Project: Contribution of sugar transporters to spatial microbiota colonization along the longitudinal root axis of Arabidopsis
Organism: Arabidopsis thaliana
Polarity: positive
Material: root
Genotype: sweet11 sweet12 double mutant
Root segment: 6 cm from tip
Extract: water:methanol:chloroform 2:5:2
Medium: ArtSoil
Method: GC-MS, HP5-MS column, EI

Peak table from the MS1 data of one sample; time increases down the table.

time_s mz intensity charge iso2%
576 119.0 9.2e3 1 -
576 85.0 2.5e3 - -
576 118.0 2.1e3 - -
576 86.0 2.0e3 - -
576 89.0 1.9e3 - -
576 104.9 1.3e3 - -
576 117.0 7.2e3 - -
576 132.0 6.6e3 - -
576 114.1 5.4e3 - -
576 103.0 5.3e3 - -
576 101.0 5.2e3 - -
576 190.0 4.9e3 - -
576 115.0 4.1e3 - -
576 72.0 4.0e3 - -
576 191.0 3.2e3 - -
576 163.0 2.7e3 1 -
576 102.0 2.5e3 - -
576 70.0 2.1e3 - -
576 61.0 1.6e3 - -
576 134.9 1.5e3 - -
576 129.0 1.5e3 - -
576 158.0 1.4e3 - -
576 88.0 1.3e3 - -
576 99.0 1.2e3 - -
576 216.1 9.0e3 - -
576 221.0 4.0e3 1 -
576 174.0 4.0e3 - -
576 172.0 2.6e3 - -
576 144.0 1.9e3 - -
576 87.0 1.4e3 - -
576 113.0 1.3e3 - -
576 84.0 1.3e3 - -
577 173.1 1.8e3 - -
577 71.0 1.5e3 - -
579 355.0 2.0e3 - -
579 222.0 1.4e3 - -
579 221.1 4.5e3 - -
579 281.0 3.0e3 - -
579 230.1 2.5e3 - -
579 266.9 1.6e3 - -
579 443.1 1.3e3 - -
579 215.1 1.6e3 - -
579 254.9 1.5e3 1 -
580 129.0 3.6e3 - -
583 179.0 1.5e3 - -
583 243.0 1.3e3 1 -
583 150.9 1.2e3 - -
583 202.0 1.3e3 - -
585 157.0 1.9e3 - -
585 111.0 2.1e3 1 -
585 128.0 1.7e3 - -
585 115.0 1.7e3 - -
585 102.0 1.4e3 - -
585 129.0 1.3e3 - -
586 116.0 1.9e3 - -
586 101.0 1.7e3 - -
586 217.0 1.3e3 - -
586 247.0 2.4e3 1 16
586 198.0 3.0e3 - -
586 175.0 1.3e3 - -
588 136.0 1.2e3 - -
588 93.0 1.3e3 - -
588 121.0 1.4e3 - -
588 240.0 3.4e3 1 14
588 222.0 1.5e3 - -
589 355.0 2.0e3 1 -
589 281.0 3.5e3 1 21
589 443.0 1.7e3 1 -
589 221.1 6.1e3 - -
589 266.9 1.9e3 - -
589 223.0 1.2e3 - -
589 306.0 2.1e3 1 15
589 117.0 4.7e3 - -
590 111.1 4.6e3 1 -
590 219.0 2.1e3 - -
590 303.1 1.9e3 - -
590 185.0 1.5e3 - -
590 95.0 1.5e3 - -
590 83.0 1.2e3 - -
590 143.0 1.7e3 - -
590 146.0 1.7e3 - -
593 171.0 3.3e3 - -
594 133.0 8.9e3 - -
594 115.0 3.4e3 - -
594 217.1 2.3e3 - -
594 158.0 1.8e3 - -
594 216.1 1.7e3 - -
594 156.0 1.5e3 - -
594 320.1 8.7e3 1 16
594 132.0 6.7e3 - -
594 102.1 4.6e3 - -
594 103.0 4.6e3 1 -
594 204.0 4.5e3 - -
594 114.0 4.5e3 - -
594 86.1 3.6e3 - -
594 191.0 3.5e3 1 -
594 172.0 2.6e3 - -
594 159.0 2.5e3 - -
594 186.1 2.3e3 - -
594 174.0 2.1e3 - -
594 205.0 2.0e3 - -
594 116.0 1.9e3 - -
594 160.0 1.8e3 - -
594 231.0 1.8e3 - -
594 276.0 1.6e3 - -
594 248.1 1.4e3 1 -
594 135.0 1.3e3 - -
594 190.0 1.3e3 - -
594 150.0 1.3e3 - -
594 84.0 3.7e3 - -
594 230.1 3.7e3 - -
594 146.0 3.2e3 - -
594 163.0 2.2e3 1 -
594 188.0 1.4e3 - -
594 72.1 4.4e3 - -
594 70.1 4.2e3 - -
594 112.0 2.5e3 - -
594 154.1 2.4e3 - -
594 155.1 1.5e3 - -
594 140.1 1.4e3 - -
595 99.1 5.1e3 - -
595 87.0 4.4e3 - -
595 83.0 3.9e3 - -
595 89.0 3.4e3 - -
595 97.1 3.3e3 - -
595 113.0 3.3e3 - -
595 98.1 3.2e3 - -
595 198.2 2.6e3 - -
595 141.1 2.2e3 - -
595 82.0 1.4e3 - -
595 169.1 1.2e3 - -
595 228.1 6.0e3 1 -
595 157.0 2.6e3 - -
595 96.0 1.9e3 - -
595 173.0 1.9e3 - -
596 268.0 1.4e3 - -
596 142.0 3.0e3 - -
597 174.0 2.3e3 - -
597 242.0 1.4e3 1 -
598 128.0 2.5e3 - -
598 228.0 1.8e3 - -
599 156.0 2.8e3 - -
599 181.1 2.6e3 - -
599 238.0 2.1e3 - -
599 114.0 1.3e3 - -
599 153.0 1.8e3 - -
599 68.0 1.3e3 - -
599 283.1 7.5e3 1 11
599 337.1 3.3e3 1 -
599 352.1 1.3e3 1 -
599 142.0 1.2e3 - -
599 261.1 3.3e3 1 21
599 205.0 2.2e3 - -
599 339.0 1.9e3 - -
599 150.0 1.4e3 - -
599 157.0 1.4e3 - -
600 443.1 6.0e3 - -
600 191.0 5.4e3 1 22
600 444.1 3.1e3 - -
600 158.0 2.1e3 - -
600 322.9 1.5e3 1 -
600 248.9 1.4e3 - -
600 264.9 1.3e3 - -
600 445.1 2.4e3 1 -
600 239.0 4.6e3 - -
600 240.0 1.4e3 - -
600 254.1 3.7e3 - -
600 146.1 2.7e3 - -
600 83.0 1.8e3 - -
602 72.1 8.5e3 - -
602 128.1 4.7e3 - -
602 71.0 2.5e3 - -
602 219.1 2.0e3 - -
602 115.0 1.9e3 - -
602 114.1 6.7e3 - -
602 143.0 4.8e3 - -
602 111.1 4.4e3 - -
602 117.0 3.1e3 - -
602 303.1 2.2e3 1 -
602 95.0 1.9e3 - -
602 185.0 1.5e3 - -
602 125.0 1.2e3 - -
602 85.0 1.5e3 - -
602 169.0 1.4e3 - -
603 174.0 1.3e3 - -
603 100.0 2.3e3 - -
603 213.0 1.6e3 - -
603 243.0 2.6e3 - -
604 139.0 2.2e3 - -
604 181.0 2.1e3 - -
604 283.1 1.9e3 1 22
604 156.0 1.5e3 - -
604 337.1 1.4e3 - -
604 224.0 1.5e3 1 -
604 113.0 1.2e3 - -
604 130.0 6.4e3 - -
604 102.0 2.2e3 - -
604 154.1 2.5e3 - -
604 275.1 1.4e3 1 -
605 129.1 6.3e3 - -
